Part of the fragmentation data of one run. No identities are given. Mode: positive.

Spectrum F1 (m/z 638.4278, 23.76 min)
strong (>30%): 583.2801
medium (5-30%): 380.2740 582.3507
weak (<5%): 301.1988 383.1109 439.4000 527.3335 579.4312 580.7485 584.3209 595.2629 621.4913

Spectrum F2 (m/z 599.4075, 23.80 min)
strong (>30%): 219.1740 220.1774 221.1803
medium (5-30%): 343.1487 344.1527
weak (<5%): 133.0864 163.1122 186.9618 425.3255 475.3740

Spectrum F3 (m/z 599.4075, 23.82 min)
strong (>30%): 219.1170 220.1275 221.1019 582.4330
medium (5-30%): 526.2855 580.6624 581.7106 591.0399
weak (<5%): 203.1590 343.1100 452.4684 525.2067

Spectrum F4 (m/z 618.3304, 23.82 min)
strong (>30%): 319.1690 618.3281
medium (5-30%): 176.9982 184.0731 219.0437 219.1742 233.0602 363.1936 382.1718 400.1878 562.2885
weak (<5%): 247.0736 511.6834 513.2624

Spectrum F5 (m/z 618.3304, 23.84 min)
strong (>30%): 306.1759 367.4313 378.2642 382.2840 384.2044 517.2086 537.1980 558.9584 561.2635 570.1111 601.3766 610.3699
medium (5-30%): 390.3459 577.5356

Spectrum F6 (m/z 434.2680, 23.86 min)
strong (>30%): 137.0009 162.0086 178.0273 179.0350
medium (5-30%): 120.9820 138.9927 163.0038
weak (<5%): 98.9842 121.9775 148.9881 179.9954 184.0732

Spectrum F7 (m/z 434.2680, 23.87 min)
strong (>30%): 162.0420 177.9842
medium (5-30%): 136.9327 178.9939 322.9822
weak (<5%): 120.9993 163.0444 321.0710 323.9359 416.4797

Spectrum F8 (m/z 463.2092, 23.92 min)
strong (>30%): 461.2546
medium (5-30%): 444.4564 445.3610 459.3165 460.2335
weak (<5%): 236.2865 241.1374 257.1470 307.2119 342.2102 403.3829 405.3286 443.2839 446.2528

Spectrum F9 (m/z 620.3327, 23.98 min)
strong (>30%): 272.1803 559.8894 562.0793 564.2321 565.3361 589.2083 604.3320
medium (5-30%): 180.9412 281.2999 282.9918 304.8644 539.7974 578.4122 602.5552

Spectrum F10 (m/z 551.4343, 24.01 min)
strong (>30%): 295.2010
medium (5-30%): 495.2372
weak (<5%): 169.0750 334.1737 523.3852 525.5938 533.4675

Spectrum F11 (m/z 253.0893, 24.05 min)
strong (>30%): 113.0164 197.2282 207.2414 209.9059 235.2296
medium (5-30%): 211.1355

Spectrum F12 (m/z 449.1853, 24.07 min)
strong (>30%): 393.1517
medium (5-30%): 239.2196 242.9115 285.2762 431.2523
weak (<5%): 229.0935 240.1944 295.2484 321.2790 329.3279 375.1935 394.3307 406.4632 419.1833

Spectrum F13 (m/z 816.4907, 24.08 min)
strong (>30%): 184.0730
medium (5-30%): 185.0766
weak (<5%): 124.9995 146.9817 170.0736 259.8516 275.1565 298.8103 396.2447 462.7082 463.2149 593.6197 633.5200 757.5198

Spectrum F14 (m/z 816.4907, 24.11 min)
strong (>30%): 184.0477 560.4150 756.9169 757.7147 784.5325 798.5366 799.5762
medium (5-30%): 460.2147 561.3104 598.3073 631.7242 693.3959 764.0215 808.0944

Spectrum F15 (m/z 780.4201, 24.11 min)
strong (>30%): 720.3978 780.4188
medium (5-30%): 191.1427 200.0806 213.1246 219.1740 242.0784 530.2615 544.2407 559.2640 562.2511
weak (<5%): 146.9817 340.0904 752.4224

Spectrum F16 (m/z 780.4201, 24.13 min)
strong (>30%): 720.4370
medium (5-30%): 544.2295 562.2773 721.4884 724.3954
weak (<5%): 506.2017 559.3826 752.4650

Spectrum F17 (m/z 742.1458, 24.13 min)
strong (>30%): 146.9816 184.0732 219.1745 220.1773 683.4976
medium (5-30%): 164.9192 221.1803 311.2941 477.2274 522.3349 523.3391 524.2323 537.5251 559.4995

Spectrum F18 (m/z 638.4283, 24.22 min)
strong (>30%): 526.1828 582.2454
medium (5-30%): 393.0857 394.0894 525.1791 581.2412
weak (<5%): 337.0231 338.0273 469.1104 470.1201

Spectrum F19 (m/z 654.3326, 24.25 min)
strong (>30%): 596.4287 637.5044
medium (5-30%): 398.3167 399.4319 598.4328 636.7362
weak (<5%): 201.9941 301.2898 465.2281 472.4077 524.3494 597.6317

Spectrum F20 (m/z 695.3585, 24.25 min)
strong (>30%): 184.0729 505.3535 506.3533
medium (5-30%): 95.9366 230.8989 323.1340 375.0911 377.3987 435.7299 660.5344

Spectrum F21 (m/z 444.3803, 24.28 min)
strong (>30%): 325.1717 426.3473 427.2336 429.1248
medium (5-30%): 219.0583 233.1768 309.1446 311.2508 323.2067 341.2278 384.2226 385.1884 389.2736 428.0889

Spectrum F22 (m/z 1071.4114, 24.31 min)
strong (>30%): 433.1189 479.0783 511.1061
medium (5-30%): 287.1070 304.9404 347.0822 497.0974 529.1165
weak (<5%): 213.1272 214.8362 303.0372 391.2772 544.3641 946.0839

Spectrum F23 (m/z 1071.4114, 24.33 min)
strong (>30%): 511.0483 567.1514 959.3478 1015.4429
medium (5-30%): 433.1238 478.9639 573.4513 927.2780 983.3751 1039.5087
weak (<5%): 493.4377 574.6169 854.7122 1024.1333

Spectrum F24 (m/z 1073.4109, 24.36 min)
strong (>30%): 513.0974 569.2056 1017.4609
medium (5-30%): 435.2183 481.1132 511.1209 512.0657 568.2002 929.2377 960.4097 961.3964 985.4562 1016.4948
weak (<5%): 567.0942

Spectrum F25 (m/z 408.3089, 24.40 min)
strong (>30%): 221.1885 249.1890 250.2475 266.2618 362.4364 406.4229
medium (5-30%): 151.1017 220.1261 222.2762 268.3244 309.2952 319.3455 331.2899 391.3319

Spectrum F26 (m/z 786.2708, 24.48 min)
strong (>30%): 730.3019
medium (5-30%): 183.9982 568.2844 703.2485 759.3910
weak (<5%): 504.3961 645.2809 672.1594 688.6533 701.1683 727.6722 742.5566 767.9514 768.6069

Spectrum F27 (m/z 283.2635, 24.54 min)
strong (>30%): 265.2357 266.1997
medium (5-30%): 97.1144 111.0805 149.0776 157.0363 187.0134 209.0878 211.2090 221.1737 227.2583 247.2556 248.2195 255.2253

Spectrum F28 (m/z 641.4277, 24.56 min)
strong (>30%): 585.2056 623.4839
medium (5-30%): 357.2308 479.4807 506.4510 521.3614 556.4623 561.1220 581.3677 583.3644 584.3065 597.5989 611.4007 622.8180

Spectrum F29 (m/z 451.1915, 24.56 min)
strong (>30%): 117.0101 118.0134 147.0205 243.0179 244.0213 245.0223
medium (5-30%): 97.0050 119.0141 148.0239 149.0253 149.0354 165.0310 213.0077 419.1638

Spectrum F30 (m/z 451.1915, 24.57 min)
strong (>30%): 242.9814 243.9984 244.9871 419.1536
medium (5-30%): 147.0594 395.1861 433.2712
weak (<5%): 148.0616 149.0188 164.9793 212.9681 417.2067 418.1813 434.3769

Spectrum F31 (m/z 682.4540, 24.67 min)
strong (>30%): 455.3969 503.3390 547.0286 588.2745 597.4361 622.3721 624.7397 626.3401 646.4815 650.2577 664.3978 665.5685
medium (5-30%): 426.2791 578.1993

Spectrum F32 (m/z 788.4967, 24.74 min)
strong (>30%): 184.0075 603.6836 771.6875
medium (5-30%): 371.3878 428.3329 510.3834 729.5386 732.4480 770.5750
weak (<5%): 309.2142 420.3663 438.3147 731.2008 756.5027

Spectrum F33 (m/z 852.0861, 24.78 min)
strong (>30%): 793.7784 834.8849
medium (5-30%): 667.5565 754.6440 790.6185 792.3497 833.1420
weak (<5%): 570.2351 597.4353 664.7223 733.3892 764.4199 789.1460 835.5902

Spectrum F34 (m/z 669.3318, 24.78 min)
strong (>30%): 195.0416 557.2060
medium (5-30%): 165.0311 363.1721 613.2684 669.3322
weak (<5%): 307.1095 501.1439

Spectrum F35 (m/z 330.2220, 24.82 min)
strong (>30%): 270.1723 298.1547 312.2836 313.1478
medium (5-30%): 174.9330 210.2546 231.0083 235.2602 250.9803 252.0016 252.9858 253.9118 285.1248 327.3643

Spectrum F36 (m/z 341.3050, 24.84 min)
strong (>30%): 323.2075
medium (5-30%): 102.0591 135.1097 137.1177 161.0152 242.2744 252.0934 257.1873 282.0767 284.3329 285.1992 296.2868 300.1252 324.2439

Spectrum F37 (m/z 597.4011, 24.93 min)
strong (>30%): 476.9850 512.3228 579.2836 580.6026
medium (5-30%): 309.0538 312.0600 427.2124 449.3582 527.3131 538.2982 539.1899 553.4785 570.1912 590.3018

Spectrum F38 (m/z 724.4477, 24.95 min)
strong (>30%): 637.4277
medium (5-30%): 604.6185 625.6951 626.6302 638.3442 664.3737 665.4828 666.4425 681.4625 694.4767 706.6360 707.5667
weak (<5%): 635.7259 705.7834

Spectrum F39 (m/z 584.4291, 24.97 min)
strong (>30%): 219.0872 220.1272 311.3160 566.3130 567.4292
medium (5-30%): 229.1584 371.1813 524.3464 525.4460 526.2715 528.2543 541.2568 549.4022 575.8105

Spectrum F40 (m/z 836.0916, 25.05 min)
strong (>30%): 618.2865 748.3668 776.8102 819.0560
medium (5-30%): 400.1342 617.2853 733.5664 749.7373 775.6824 777.5148 778.3868 800.0161 815.9503 817.6710

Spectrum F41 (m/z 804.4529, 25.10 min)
strong (>30%): 184.0258 522.5418 591.4612 745.3756 786.4991 787.5494
medium (5-30%): 236.0695 500.3895 619.5875 637.3335 672.4780 719.2050 741.2367 782.5316

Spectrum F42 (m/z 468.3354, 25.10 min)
strong (>30%): 294.3155 295.3189 296.3220 314.3324
medium (5-30%): 312.3257 313.3293 394.2980 450.3246 468.3358
weak (<5%): 392.2894 393.2948

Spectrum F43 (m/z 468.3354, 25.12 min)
strong (>30%): 450.3432
medium (5-30%): 312.3185 313.3199 314.3201 449.3622
weak (<5%): 425.3393 448.3619 451.3438

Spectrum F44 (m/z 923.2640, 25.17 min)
strong (>30%): 477.0650 493.0961 923.2625
medium (5-30%): 511.1059
weak (<5%): 315.0563 437.0337 495.0758

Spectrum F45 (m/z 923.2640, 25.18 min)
strong (>30%): 493.1184
medium (5-30%): 477.0688
weak (<5%): 494.1095 671.2035

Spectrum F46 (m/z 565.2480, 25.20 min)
strong (>30%): 509.1784
medium (5-30%): 215.0408 271.1596 279.0298 335.1337 453.1020
weak (<5%): 241.1392 377.1057 546.4222 547.3824 548.3735

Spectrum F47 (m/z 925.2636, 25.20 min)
strong (>30%): 479.0631 495.0945 925.2625
medium (5-30%): 493.0964 494.1000 513.1047
weak (<5%): 317.0547 439.0320 477.0654 478.0674 497.0741

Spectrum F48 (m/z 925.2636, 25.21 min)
strong (>30%): 495.1003 925.2740
medium (5-30%): 479.0647 493.1021 494.1175
weak (<5%): 477.1604 478.0596 496.1509 673.1554

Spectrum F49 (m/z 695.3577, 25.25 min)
strong (>30%): 637.4626
medium (5-30%): 532.4650 635.3829 677.2196
weak (<5%): 184.1632 311.1876 506.4185 533.5032 615.2280 634.3919 639.3372 649.5919 663.5302 686.1442

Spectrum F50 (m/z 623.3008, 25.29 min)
strong (>30%): 367.2896 441.3879 462.3065 467.0671 482.9778 503.3022 593.2470 604.6578 605.3074 614.8229
medium (5-30%): 227.0401 493.0548 504.1409 594.7816

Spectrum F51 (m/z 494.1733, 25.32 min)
strong (>30%): 475.4604 476.3758
medium (5-30%): 256.2401 339.3414 340.3036 433.2852 434.3904 457.8132 467.5021 478.2321
weak (<5%): 104.1403 338.3277 366.1529 477.2328

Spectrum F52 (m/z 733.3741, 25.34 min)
strong (>30%): 184.0526
medium (5-30%): 539.3403 547.4132 659.4525 673.4916 675.1187 714.8993 715.6384 716.4521
weak (<5%): 476.4089 492.4968 672.4250 676.2319 677.6151

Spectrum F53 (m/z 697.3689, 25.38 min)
strong (>30%): 637.3615
medium (5-30%): 599.5538 638.4403 639.5679
weak (<5%): 679.4526

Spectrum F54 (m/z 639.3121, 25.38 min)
strong (>30%): 639.3109
medium (5-30%): 147.1167 337.0233 338.0266 339.0284 393.0858 394.0891 395.0911
weak (<5%): 148.1200 260.9921 450.1513 451.1545 470.1200 583.2455

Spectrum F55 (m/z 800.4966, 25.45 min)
strong (>30%): 183.9472
medium (5-30%): 593.6826 660.1018 679.5096 711.8159 715.7151 726.5071 737.2267 740.4788 741.5930 744.4325 765.6143 782.2831 783.6986

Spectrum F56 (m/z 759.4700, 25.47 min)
strong (>30%): 524.2794 630.2092
medium (5-30%): 184.0199 217.1157 219.1331 468.2385 686.2848 742.4972
weak (<5%): 504.1927 524.9690 564.4408 574.2460 605.6700 741.5471

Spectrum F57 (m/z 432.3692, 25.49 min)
strong (>30%): 98.9842 311.2939
medium (5-30%): 208.9528 210.9497 313.3004
weak (<5%): 212.9465 309.2794 312.2978 320.9177 322.9164 344.0127 362.0257

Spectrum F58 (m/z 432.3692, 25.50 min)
strong (>30%): 311.2649 320.8767 322.8815
medium (5-30%): 208.8294 210.8881 312.2448 313.3586 318.9653 319.9470 321.9694 344.0632 414.1216 415.2664
weak (<5%): 377.1010

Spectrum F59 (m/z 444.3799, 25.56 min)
strong (>30%): 311.2938
medium (5-30%): 131.8883 152.8987 202.1855 284.2935 334.8198 341.0157 357.0145 359.0287 361.0596 379.1963 428.0756 444.3742
weak (<5%): 146.8533

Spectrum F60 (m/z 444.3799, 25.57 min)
strong (>30%): 311.2845
medium (5-30%): 312.2293 341.1442 409.4724 416.2524 426.4218 427.4445 428.2451 429.1107
weak (<5%): 188.1690 325.3587 357.0920 384.3269 412.2277

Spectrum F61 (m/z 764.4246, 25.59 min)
strong (>30%): 546.2825
medium (5-30%): 285.0306 328.0796 736.4716
weak (<5%): 547.2357 708.3999 715.4854 737.4847 746.6259 748.4324 749.4911

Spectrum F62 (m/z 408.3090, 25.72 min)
strong (>30%): 220.1438 222.2172 249.1851 250.2115 266.2354 294.1974 350.9991 362.3039 390.6508
medium (5-30%): 163.1915 197.2027 348.1088 352.2112 391.3448

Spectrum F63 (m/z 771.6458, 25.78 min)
strong (>30%): 184.1041 712.6931 753.6278 754.6606
medium (5-30%): 185.1297 432.3229 546.1639 611.9435 711.5480 715.4449 728.3561 735.4757 738.4344 739.3186

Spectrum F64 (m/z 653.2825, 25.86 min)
strong (>30%): 541.1573 597.2199 653.2825
medium (5-30%): 329.0970 409.0634
weak (<5%): 99.0264 353.0005 385.1595 485.0940

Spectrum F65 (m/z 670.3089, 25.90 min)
strong (>30%): 481.4687 585.4614 610.3253 612.5126 613.2496 614.2810 651.8582 652.8369 653.4879 663.8810
medium (5-30%): 227.2352 413.3116 568.3777 643.2223

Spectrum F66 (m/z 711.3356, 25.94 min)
strong (>30%): 613.5049 626.1047 651.5310 653.1938 668.5919 675.1594 679.3555 692.5586 693.5223
medium (5-30%): 523.3623 649.5363 655.3585 666.4569 702.4218

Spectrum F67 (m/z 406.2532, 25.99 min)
strong (>30%): 390.2245 391.2707

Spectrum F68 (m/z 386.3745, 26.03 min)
strong (>30%): 325.3660
medium (5-30%): 297.2056 354.3926 368.2044 369.2025
weak (<5%): 176.1942 257.1255 262.1205 315.1864 328.3564 330.1635 331.2464 344.2038 355.7763

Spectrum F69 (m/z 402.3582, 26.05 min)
strong (>30%): 174.0958 269.2382
medium (5-30%): 156.1233 283.2110 312.3774 313.3608 384.3479
weak (<5%): 311.3281

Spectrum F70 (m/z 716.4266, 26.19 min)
strong (>30%): 207.0577 410.1223 510.1612 548.2529 660.3640
medium (5-30%): 191.0874 285.0129 508.2129 509.0841 511.0651 547.1533 604.4157 657.3767
weak (<5%): 165.0358

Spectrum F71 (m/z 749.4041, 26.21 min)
strong (>30%): 184.0263
medium (5-30%): 185.0512 186.0450 282.9374 619.4528 650.7091 687.6576 688.7488 705.6958 713.4111 730.6301 731.5963 732.4271
weak (<5%): 663.7716

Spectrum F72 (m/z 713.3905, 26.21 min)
strong (>30%): 191.1428
medium (5-30%): 135.0810 321.1858 323.2004 369.1837 370.1850 371.1912 379.2643 448.1646 640.3369
weak (<5%): 178.9262 189.1271 221.0312 672.4177

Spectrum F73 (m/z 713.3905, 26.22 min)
strong (>30%): 655.3669 696.4359
medium (5-30%): 321.2077 369.2703 370.2319 371.3245 377.3170 640.4180 653.3685 654.4653 695.5308
weak (<5%): 422.2989 657.3171 697.4136

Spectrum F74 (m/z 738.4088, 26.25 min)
strong (>30%): 738.4086
medium (5-30%): 213.1247 548.2723
weak (<5%): 184.0730 191.1428 530.2622 532.2787 547.2653 549.2766 681.3332 695.3525 723.3779

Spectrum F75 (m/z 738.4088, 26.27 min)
strong (>30%): 548.2949
medium (5-30%): 530.2377 694.5117 695.4451
weak (<5%): 213.1025 532.3832 547.3975 549.3406 680.4722 681.3804 696.3688 720.5195 722.3529

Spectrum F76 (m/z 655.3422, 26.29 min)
strong (>30%): 599.2970
medium (5-30%): 328.9671 369.2477 370.3759 371.1814 386.1467 417.2161 448.0827 449.1420 543.2415 598.2070 628.9409 633.5820 638.4262

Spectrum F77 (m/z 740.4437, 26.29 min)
strong (>30%): 213.1246 214.1282 548.2717 549.2759
medium (5-30%): 184.0736 191.1429 192.1468 304.0903 550.2779
weak (<5%): 146.9816 215.1313 522.2520 531.2664 681.4835

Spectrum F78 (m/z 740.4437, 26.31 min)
strong (>30%): 548.3051 549.3129 550.3211
medium (5-30%): 213.1096 522.3721 533.3400 653.5631 681.5342 683.4980
weak (<5%): 721.5299

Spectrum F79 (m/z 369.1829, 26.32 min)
strong (>30%): 149.0448 181.0260 369.1823
medium (5-30%): 147.1168 167.0553 281.0508 299.0614 327.0779
weak (<5%): 147.0655 161.1327 225.0426

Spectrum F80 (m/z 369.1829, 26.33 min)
strong (>30%): 281.0330 369.1871
medium (5-30%): 147.0162 180.9867 309.1890 327.0946 351.3258
weak (<5%): 298.9911

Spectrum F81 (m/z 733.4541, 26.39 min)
strong (>30%): 698.4202 716.3826
medium (5-30%): 183.9812 604.3572 660.4641
weak (<5%): 635.4866 648.2666 673.2700 675.4568

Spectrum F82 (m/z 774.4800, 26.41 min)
strong (>30%): 184.0025
medium (5-30%): 671.3298 715.4956 716.3125 756.5332 757.4646
weak (<5%): 241.2175 429.3348 462.2961 591.6223 633.5542 648.4053 714.5483 730.2166

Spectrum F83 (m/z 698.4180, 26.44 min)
strong (>30%): 642.3387
medium (5-30%): 191.1124 452.2896 508.2505 586.2711 600.4559 680.4275 681.5727
weak (<5%): 442.3593 506.2088 639.5482 641.4015 643.0983 689.6838

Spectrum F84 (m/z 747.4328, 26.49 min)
strong (>30%): 183.9497
medium (5-30%): 729.4733
weak (<5%): 185.0009 547.3494 605.5253 649.6239 662.2749 689.3167 728.5863 730.5713

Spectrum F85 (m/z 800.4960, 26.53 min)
strong (>30%): 184.0919 764.5753 782.5208 783.6586
medium (5-30%): 288.9727 385.3173 454.6671 544.3395 593.7046 722.2844 740.6974 742.5076 757.6306 768.5654

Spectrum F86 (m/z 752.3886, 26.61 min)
strong (>30%): 562.2539 696.3331 720.4336 722.3513 737.3839
medium (5-30%): 653.5472 693.6429 695.3817 708.3314 709.4821 724.4498 734.4089 735.3723 736.3534

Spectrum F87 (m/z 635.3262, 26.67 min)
strong (>30%): 579.3394
medium (5-30%): 219.1225 241.1642 271.2338 523.2048
weak (<5%): 467.2912

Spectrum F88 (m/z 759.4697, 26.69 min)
strong (>30%): 468.2418 524.3479 630.4041
medium (5-30%): 184.0102 217.0988 219.1017 281.0568 281.9877 504.1570 605.6539 629.6401 686.3334 741.5238 742.5585

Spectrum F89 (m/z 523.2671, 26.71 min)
strong (>30%): 467.1893 505.2072
medium (5-30%): 145.1141 167.1236 221.1405 325.1666 361.2168 401.2664 427.1888 445.3148 449.3513 463.2817 465.4974 506.2346

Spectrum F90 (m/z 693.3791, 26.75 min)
strong (>30%): 184.0729
medium (5-30%): 185.0773 315.2243 316.2313 505.3448 533.3843 633.3061
weak (<5%): 99.0879 109.9486 130.8984 383.0891 448.1228

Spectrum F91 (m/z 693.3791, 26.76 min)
strong (>30%): 184.0553 437.2487 505.4571 547.3370 608.1406 620.5236 633.3069 674.5964 675.5627
medium (5-30%): 283.3317 605.2567 637.4820 647.3663 649.2943

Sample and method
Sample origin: Homo sapiens
Acquired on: LTQ Orbitrap Velos
Preparation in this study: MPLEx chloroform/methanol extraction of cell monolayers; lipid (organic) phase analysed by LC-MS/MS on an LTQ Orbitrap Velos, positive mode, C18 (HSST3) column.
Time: 12 h
Extract: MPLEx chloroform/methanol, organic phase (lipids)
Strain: Calu-3
Material: cultured lung cells, lipid extract
Method: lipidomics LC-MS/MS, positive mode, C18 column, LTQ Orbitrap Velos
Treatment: mock infection
Project: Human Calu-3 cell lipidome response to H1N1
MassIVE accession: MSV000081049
